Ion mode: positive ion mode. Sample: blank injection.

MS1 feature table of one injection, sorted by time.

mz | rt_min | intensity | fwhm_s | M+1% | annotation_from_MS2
97.0400 | 0.07 | 4.8e5 | 8 | - |
82.0531 | 0.10 | 4.5e5 | 26 | - |
151.0963 | 0.14 | 9.6e4 | 14 | - |
130.1590 | 0.20 | 3.3e5 | 16 | - |
88.0510 | 0.20 | 3.0e5 | 8 | - |
74.0970 | 0.20 | 2.9e5 | 94 | - |
81.0453 | 0.27 | 1.2e6 | 41 | - |
95.0608 | 0.27 | 7.7e5 | 16 | - | C5H7N2+
97.0400 | 0.27 | 5.1e5 | 36 | - |
193.0018 | 0.30 | 2.6e5 | 784 | - |
84.0642 | 0.37 | 2.3e5 | 22 | - |
122.0813 | 0.44 | 5.3e5 | 10 | - |
130.1590 | 0.44 | 3.3e5 | 8 | - |
88.0510 | 0.44 | 3.3e5 | 18 | - |
83.0609 | 0.50 | 4.0e6 | 44 | - |
82.0531 | 0.53 | 4.3e5 | 17 | - |
104.1073 | 0.57 | 6.0e5 | 10 | - |
104.0709 | 0.60 | 4.1e5 | 8 | - |
130.1590 | 0.60 | 3.5e5 | 10 | - |
122.0965 | 0.60 | 2.2e5 | 20 | - |
88.0762 | 0.63 | 6.9e5 | 22 | - |
122.0813 | 0.63 | 5.9e5 | 17 | - |
114.0918 | 0.63 | 3.9e5 | 12 | - |
88.0510 | 0.63 | 3.0e5 | 18 | - |
90.0554 | 0.63 | 1.8e5 | 40 | - |
95.0244 | 0.63 | 1.2e5 | 67 | - |
82.0531 | 0.76 | 4.2e5 | 8 | - |
84.0813 | 0.76 | 1.0e5 | 43 | - |
95.0608 | 0.80 | 8.0e5 | 39 | - | C5H7N2+
122.0813 | 0.80 | 5.3e5 | 8 | - |
127.0615 | 0.80 | 2.8e5 | 14 | - |
84.0642 | 0.80 | 2.2e5 | 33 | - |
194.9972 | 0.86 | 1.1e5 | 492 | - |
123.0554 | 0.89 | 8.1e5 | 41 | - |
122.0813 | 0.89 | 5.0e5 | 8 | - |
97.0400 | 0.89 | 4.9e5 | 55 | - |
82.0531 | 0.89 | 4.2e5 | 16 | - |
104.0709 | 0.89 | 4.2e5 | 28 | - |
127.0615 | 0.99 | 3.1e5 | 22 | - |
122.0965 | 0.99 | 2.2e5 | 14 | - |
